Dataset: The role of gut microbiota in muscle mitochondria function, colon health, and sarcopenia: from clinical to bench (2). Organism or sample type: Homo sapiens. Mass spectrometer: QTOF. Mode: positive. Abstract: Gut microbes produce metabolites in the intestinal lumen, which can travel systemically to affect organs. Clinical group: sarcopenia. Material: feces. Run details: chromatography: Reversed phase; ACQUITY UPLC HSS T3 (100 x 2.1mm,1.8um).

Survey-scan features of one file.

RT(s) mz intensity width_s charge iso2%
69 127.039 3.3e2 3 - -
69 85.029 3.3e2 3 - -
69 243.084 3.2e2 3 - -
70 278.053 1.2e3 3 - -
70 172.108 1.2e3 4 - -
70 297.144 8.1e2 5 - -
70 158.118 8.0e2 3 - -
70 262.079 7.9e2 3 - -
70 213.123 7.4e2 10 - -
70 215.139 6.9e2 10 - -
70 215.102 6.7e2 4 - -
70 148.060 6.5e2 3 - -
70 261.095 5.7e2 3 - -
70 329.063 3.8e2 3 - -
70 269.113 3.1e2 2 - -
70 247.129 1.2e3 5 - -
70 315.174 5.8e2 4 - -
70 77.039 5.5e2 3 - -
70 259.079 4.6e2 2 - -
70 313.139 3.1e2 3 - -
71 230.087 9.5e2 3 - -
71 199.055 4.2e2 3 - -
71 180.979 3.7e2 3 - -
71 398.240 1.2e3 4 - -
71 231.134 1.2e3 3 - -
71 249.064 4.0e2 2 - -
72 290.080 6.2e2 4 - -
72 181.132 4.8e2 8 - -
72 246.042 3.0e2 2 - -
72 266.186 6.9e2 11 - -
72 305.056 5.6e2 4 - -
72 188.092 4.5e2 3 - -
72 301.147 4.5e2 8 - -
72 308.083 3.5e2 2 - -
73 170.081 7.0e2 3 - -
73 198.160 6.5e2 7 - -
73 444.281 5.6e2 5 - -
73 140.071 3.6e2 9 - -
73 183.113 3.0e2 3 - -
73 355.160 1.1e3 4 - -
73 158.081 1.1e3 3 - -
74 275.160 5.2e2 3 - -
74 292.101 4.5e2 2 - -
74 265.154 4.5e2 5 - -
74 239.021 9.7e2 5 - -
74 226.144 6.2e2 8 - -
74 251.139 4.0e2 5 - -
74 221.027 3.4e2 3 - -
74 236.092 3.0e2 3 - -
75 261.144 1.5e3 9 - -
75 235.991 1.0e3 3 - -
75 396.224 8.6e2 4 - -
75 256.166 7.6e2 7 - -
75 260.064 6.8e2 5 - -
75 128.070 4.9e2 12 - -
75 150.092 4.9e2 9 - -
75 287.124 3.3e2 3 - -
75 163.122 3.1e2 3 - -
75 209.128 1.1e3 5 - -
75 149.046 7.8e2 3 - -
75 276.038 6.9e2 4 - -
75 132.085 5.7e2 3 - -
75 403.146 5.1e2 3 - -
75 124.050 4.9e2 3 - -
75 122.023 4.4e2 2 - -
75 204.123 4.1e2 4 - -
75 239.139 3.4e2 10 - -
75 203.091 3.4e2 3 - -
75 220.071 3.3e2 3 - -
75 147.116 3.1e2 7 - -
75 486.181 2.8e2 4 - -
75 231.966 2.7e2 3 - -
76 133.032 1.3e3 3 - -
76 156.980 8.7e2 5 - -
76 140.034 4.9e2 7 - -
76 268.119 4.5e2 5 - -
76 102.055 4.4e2 5 - -
76 202.032 3.6e2 3 - -
76 375.186 3.2e2 5 - -
76 234.995 3.1e2 3 - -
76 226.107 1.0e3 5 - -
76 223.107 6.1e2 7 - -
76 324.143 4.7e2 10 - -
76 198.113 4.0e2 8 - -
77 227.139 4.2e2 3 - -
77 251.074 4.1e2 2 - -
77 265.120 3.5e2 7 - -
77 318.165 3.3e2 7 - -
77 434.155 2.5e2 2 - -
77 196.097 1.4e3 6 - -
77 185.997 1.1e3 4 - -
77 270.133 1.1e3 5 1 -
77 506.160 7.6e2 3 - -
77 208.097 4.6e2 12 - -
77 204.007 4.3e2 2 - -
77 127.039 3.4e2 4 - -
77 247.052 3.3e2 3 - -
77 170.091 2.5e2 3 - -
78 173.066 5.6e2 3 - -
78 269.113 5.1e2 6 - -
78 108.045 4.0e2 3 - -
78 254.107 3.7e2 6 - -
78 103.054 3.7e2 4 - -
78 168.104 3.3e2 3 - -
78 228.125 3.2e2 15 - -
78 138.092 9.7e2 6 - -
78 200.092 7.4e2 3 - -
78 110.035 7.3e2 3 - -
78 326.145 6.7e2 5 - -
78 347.074 5.9e2 7 - -
78 107.049 3.8e2 3 - -
78 177.993 3.7e2 16 - -
78 321.165 3.6e2 7 - -
78 254.160 3.3e2 4 - -
79 331.099 9.8e2 6 - -
79 252.086 8.1e2 11 - -
79 314.134 7.2e2 9 - -
79 406.170 6.0e2 3 - -
79 288.154 4.9e2 11 - -
79 111.055 4.9e2 4 - -
79 213.076 4.8e2 5 - -
79 332.181 4.7e2 5 - -
79 176.128 3.8e2 2 - -
79 385.111 3.7e2 5 - -
79 199.108 3.6e2 5 - -
79 308.159 3.3e2 2 - -
79 82.015 3.1e2 4 - -
79 231.083 1.3e3 7 - -
79 411.183 1.1e3 10 - -
79 153.040 1.1e3 4 - -
79 74.061 8.2e2 4 - -
79 309.038 5.2e2 6 - -
79 285.098 4.8e2 6 - -
79 306.081 4.4e2 2 - -
79 278.123 3.9e2 5 - -
80 234.077 4.1e2 3 - -
80 211.108 4.0e2 8 - -
80 267.134 1.2e3 8 - -
80 290.080 9.8e2 4 - -
80 242.149 5.7e2 6 - -
80 245.150 5.3e2 9 - -
80 124.039 4.7e2 24 - -
80 257.150 4.6e2 14 - -
80 329.062 3.4e2 5 - -
80 91.055 3.2e2 5 - -
81 379.207 1.2e3 10 - -
81 241.119 9.2e2 5 - -
81 212.093 9.0e2 8 - -
81 273.144 8.6e2 4 - -
81 125.071 7.1e2 5 - -
81 198.086 5.4e2 5 - -
81 189.124 4.8e2 15 - -
81 239.102 4.5e2 6 - -
81 97.028 3.8e2 10 - -
81 259.129 3.4e2 3 - -
81 194.081 3.0e2 4 - -
81 236.092 4.6e2 6 - -
81 81.034 4.0e2 5 - -
81 128.951 3.9e2 7 - -
81 222.087 3.0e2 5 - -
82 242.113 1.2e3 9 - -
82 230.102 1.0e3 5 - -
82 182.080 9.7e2 5 - -
82 214.118 9.1e2 16 - -
82 256.127 7.2e2 5 - -
82 288.108 6.6e2 8 - -
82 142.087 6.1e2 4 - -
82 241.101 5.1e2 6 - -
82 293.063 4.1e2 7 - -
82 290.122 3.9e2 5 - -
82 166.135 3.6e2 13 - -
82 109.028 3.6e2 6 - -
82 201.196 3.4e2 4 - -
82 312.076 3.3e2 2 - -
82 178.986 3.1e2 7 - -
82 426.176 2.7e2 4 - -
82 253.070 1.3e3 6 - -
82 264.109 9.6e2 5 - -
82 403.120 6.4e2 10 - -
82 268.129 5.5e2 6 - -
83 123.044 1.3e3 5 - -
83 322.130 7.3e2 7 - -
83 98.060 4.1e2 5 - -
83 265.115 4.0e2 15 - -
83 284.123 3.7e2 5 - -
83 324.137 3.2e2 3 - -
83 100.076 7.7e2 8 - -
83 253.119 5.1e2 7 - -
83 229.154 3.3e2 3 - -
83 111.984 3.2e2 3 - -
83 147.119 3.0e2 7 - -
83 387.060 3.0e2 5 - -
83 126.067 6.9e2 5 - -
83 261.180 5.1e2 5 - -
83 335.181 4.9e2 3 - -
83 289.140 4.5e2 7 - -
83 225.074 4.5e2 7 - -
83 118.086 3.9e2 6 - -
83 351.155 3.6e2 6 - -
83 234.097 3.6e2 2 - -
